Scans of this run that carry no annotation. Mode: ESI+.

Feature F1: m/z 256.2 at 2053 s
Very strong (>70%): [237.1]
Strong (30-70%): [226.4]
Medium (10-30%): [201.2 211.9 213.0 219.2 223.0 240.0]
Weak (<10%): [228.1 254.0]

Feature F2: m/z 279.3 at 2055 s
Very strong (>70%): [219.0]
Medium (10-30%): [201.1 220.0]

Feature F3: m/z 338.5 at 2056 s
Very strong (>70%): [303.3 321.3]
Medium (10-30%): [237.2 240.2 304.2 322.2]
Weak (<10%): [207.2 219.1 233.1 248.3]

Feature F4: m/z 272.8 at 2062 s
Very strong (>70%): [203.2]
Strong (30-70%): [228.9]
Medium (10-30%): [253.0]
Weak (<10%): [202.1 255.4]

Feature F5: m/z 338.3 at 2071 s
Very strong (>70%): [321.3]
Medium (10-30%): [268.3 303.3 304.3 319.3]
Weak (<10%): [254.3]

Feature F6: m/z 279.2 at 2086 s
Very strong (>70%): [219.0]
Strong (30-70%): [201.0]
Medium (10-30%): [220.0]
Weak (<10%): [220.9]

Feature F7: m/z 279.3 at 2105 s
Very strong (>70%): [219.0]
Medium (10-30%): [201.0 260.8]

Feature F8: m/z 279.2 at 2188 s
Very strong (>70%): [219.1]
Strong (30-70%): [220.1]
Medium (10-30%): [200.9]
Weak (<10%): [241.7]

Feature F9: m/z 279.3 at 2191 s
Very strong (>70%): [218.9]
Strong (30-70%): [200.9]
Medium (10-30%): [220.1]

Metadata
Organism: Glutamicibacter arilaitensis
MS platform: impact
Setting: large scale culture
Medium: 10% liquid cheese curd medium
Treatment: desferrioxamine B
Strain: JB182
Title: fractionated extractions JB182 qTOF Fractions D E F
